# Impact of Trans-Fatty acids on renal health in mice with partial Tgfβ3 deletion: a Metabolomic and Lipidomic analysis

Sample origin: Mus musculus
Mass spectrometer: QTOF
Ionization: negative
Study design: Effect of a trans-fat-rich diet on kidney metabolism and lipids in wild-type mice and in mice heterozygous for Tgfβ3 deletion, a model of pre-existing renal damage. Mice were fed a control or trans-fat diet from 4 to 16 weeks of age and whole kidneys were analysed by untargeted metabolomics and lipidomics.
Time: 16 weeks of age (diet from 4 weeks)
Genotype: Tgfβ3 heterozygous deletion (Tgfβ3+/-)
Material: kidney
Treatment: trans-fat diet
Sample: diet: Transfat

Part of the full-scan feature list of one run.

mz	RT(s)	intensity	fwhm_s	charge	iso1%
744.497	824	7.4e3	17	-	-
850.563	825	2.8e5	15	1	48
883.535	825	7.9e4	18	1	47
902.113	825	6.4e3	120	-	-
918.547	826	1.5e4	15	1	48
714.508	828	5.8e4	17	1	40
806.496	832	2.6e4	19	1	47
720.496	832	4.7e3	27	-	-
738.510	833	4.5e5	15	1	42
883.430	833	5.5e3	19	-	-
884.436	834	6.6e3	17	1	44
874.483	834	5.8e3	20	1	48
834.565	835	2.8e4	37	-	-
802.563	836	4.7e5	32	-	-
773.533	836	8.6e3	39	1	49
1044.932	837	9.5e3	297	-	-
826.563	838	4.2e5	26	1	46
803.566	839	2.0e5	31	1	24
871.550	839	1.0e4	32	-	-
938.534	839	4.2e3	34	-	-
149.008	840	7.5e3	445	-	-
782.498	841	3.4e4	26	1	45
894.547	841	1.8e4	27	1	52
870.547	844	2.0e4	33	-	-
835.560	844	1.6e4	37	-	-
822.562	845	4.2e3	20	1	59
192.993	847	7.1e3	259	-	-
721.502	849	2.3e4	19	-	-
843.540	850	1.9e4	15	1	53
608.526	850	4.6e3	15	1	39
810.564	851	1.3e4	22	1	52
770.513	852	3.2e4	19	1	65
722.507	855	1.1e4	24	1	31
786.564	855	6.0e3	25	1	51
788.525	856	1.6e5	12	1	46
856.511	856	9.6e3	12	1	52
775.597	857	3.4e4	12	1	44
876.576	857	3.1e4	24	1	55
860.579	858	7.4e3	24	1	52
690.507	859	5.4e3	13	1	50
924.494	862	4.2e3	34	1	50
740.525	864	1.4e5	21	1	42
846.548	864	1.8e4	30	1	47
778.563	865	4.5e5	26	1	43
239.060	865	1.0e4	343	-	-
718.538	865	7.7e3	24	1	45
901.501	869	4.5e3	28	1	41
832.511	871	4.3e4	25	1	46
764.527	872	7.6e5	25	1	48
909.446	872	1.1e4	25	-	-
910.451	873	1.3e4	24	1	48
834.518	874	5.5e3	24	-	-
900.498	875	9.0e3	26	-	-
896.562	877	9.3e3	31	1	50
828.578	878	1.9e5	30	1	45
808.514	879	6.4e4	27	1	44
784.512	880	7.1e3	44	-	-
830.581	881	2.2e4	31	1	22
790.535	882	1.4e4	17	1	47
747.519	883	1.5e5	17	-	-
746.514	883	1.2e5	13	-	-
810.522	883	8.7e3	25	1	27
852.578	884	2.0e5	30	1	47
814.501	884	7.2e3	14	-	-
815.505	884	6.5e3	14	-	-
762.565	885	3.2e4	27	1	44
909.549	885	1.5e4	15	1	55
869.555	885	1.2e4	27	-	-
920.562	885	9.4e3	32	1	59
752.524	885	6.3e3	14	1	53
861.550	889	2.4e4	19	1	49
165.041	891	5.0e3	210	-	-
722.514	893	1.7e5	15	1	42
954.537	894	5.2e3	22	-	-
885.552	896	3.5e5	19	1	48
716.523	896	2.4e4	18	1	46
953.535	897	9.1e3	23	-	-
836.583	898	3.0e5	26	1	48
905.570	898	7.7e3	30	-	-
698.513	899	1.9e4	29	1	46
807.587	899	9.1e3	34	-	-
904.568	901	1.4e4	28	-	-
804.579	903	4.2e5	28	1	43
801.612	903	8.6e3	22	1	53
872.563	904	1.9e4	30	1	50
940.548	904	4.2e3	32	-	-
880.600	905	1.1e4	37	1	54
760.514	906	6.7e3	28	-	-
923.629	906	6.2e3	13	1	63
812.581	911	7.1e4	25	1	46
788.581	914	4.4e4	31	1	45
840.516	914	1.4e4	21	-	-
610.541	914	6.8e3	12	1	41
772.531	916	2.4e5	21	1	46
860.580	916	1.3e4	22	1	60
918.457	916	5.1e3	23	1	54
841.519	917	7.4e3	22	1	34
857.601	917	4.8e3	22	1	37
908.504	918	5.2e3	21	-	-
816.516	923	1.3e4	18	-	-
790.540	925	8.1e4	21	1	46
91.022	925	6.3e3	301	-	-
724.528	926	2.5e4	19	1	46
858.526	926	6.4e3	21	1	50
862.597	927	6.0e4	15	1	50
894.460	927	4.9e3	21	1	46
748.530	928	2.0e5	22	1	43
786.529	928	2.3e4	44	1	44
817.519	928	5.7e3	18	-	-
878.592	929	3.6e4	16	1	52
810.531	930	1.7e5	41	1	44
832.510	930	9.2e3	50	1	50
742.540	931	1.0e5	15	1	41
223.028	931	3.6e4	384	-	-
912.467	935	1.6e4	24	1	45
896.496	935	4.2e3	24	-	-
834.527	936	5.8e4	25	1	48
887.565	936	3.7e4	23	1	49
766.543	937	1.0e6	18	1	48
911.462	938	1.3e4	21	-	-
224.029	938	7.7e3	309	-	-
980.455	940	4.1e3	30	-	-
902.513	942	1.1e4	28	1	49
809.609	946	8.3e3	38	-	-
764.581	947	4.0e4	40	1	44
833.598	947	4.5e3	49	-	-
854.593	948	1.5e5	30	1	49
922.578	948	8.7e3	35	1	52
830.593	949	1.6e5	39	1	45
898.578	949	9.8e3	42	-	-
761.577	949	6.6e3	13	-	-
808.606	950	1.7e4	46	-	-
225.026	951	4.8e3	296	-	-
832.597	952	2.0e4	41	-	-
814.595	952	9.9e3	50	-	-
899.581	954	4.7e3	45	-	-
860.590	955	1.1e4	20	1	53
636.557	955	5.7e3	13	1	41
815.600	955	4.6e3	51	-	-
911.564	958	5.8e3	19	1	65
700.529	959	4.7e4	19	1	40
702.540	962	8.9e3	24	1	33
838.598	963	1.4e5	24	1	48
906.583	963	8.5e3	27	1	56
162.983	964	6.8e3	129	-	-
136.984	964	6.3e3	120	-	-
816.655	966	6.0e3	13	1	56
862.658	966	5.8e3	13	1	55
180.974	967	5.9e3	291	-	-
886.605	970	5.3e3	23	-	-
803.628	973	2.8e4	19	1	51
753.474	975	6.2e3	21	-	-
727.475	976	4.1e3	21	-	-
782.426	977	5.7e3	19	1	48
790.598	978	1.5e5	35	1	43
859.590	978	4.7e3	32	-	-
772.398	979	5.7e3	22	1	46
806.591	980	2.7e4	27	1	47
920.472	982	4.6e3	15	1	46
774.546	983	1.9e5	15	1	44
792.598	983	2.1e4	28	-	-
842.532	983	1.4e4	16	1	51
910.519	983	4.6e3	17	1	52
792.557	984	4.5e4	14	1	47
858.592	984	9.5e3	41	-	-
860.542	986	4.5e3	16	1	53
794.556	987	6.5e3	20	-	-
856.606	988	3.8e4	32	1	46
813.548	988	5.7e3	42	-	-
878.603	992	6.7e4	16	1	49
662.573	992	4.4e3	14	1	48
818.531	994	1.6e4	16	1	50
750.546	995	2.2e5	15	1	44
726.544	995	3.3e4	24	1	45
896.473	995	4.9e3	17	1	50
880.607	996	3.2e4	26	1	44
744.555	996	2.1e4	17	1	47
737.557	996	5.4e3	26	-	-
886.522	996	4.8e3	19	-	-
841.615	1000	7.0e3	59	1	31
728.554	1003	5.6e3	29	1	39
753.558	1004	5.4e3	45	-	-
798.413	1009	7.3e3	25	1	48
864.612	1010	2.4e4	46	-	-
779.489	1011	7.0e3	23	-	-
794.569	1012	1.5e4	18	1	47
808.441	1013	7.0e3	22	1	47
753.490	1013	4.9e3	22	-	-
638.572	1015	7.4e3	13	1	44
834.615	1016	1.4e4	41	-	-
865.615	1016	1.2e4	47	-	-
897.631	1018	5.1e3	34	-	-
832.608	1019	9.4e4	35	-	-
829.645	1021	5.6e4	29	1	49
900.594	1021	7.5e3	41	1	52
833.611	1022	4.2e4	35	-	-
788.545	1024	3.1e4	53	1	47
976.131	1024	4.1e3	124	-	-
770.569	1027	4.4e3	26	1	54
816.611	1028	7.0e3	55	-	-
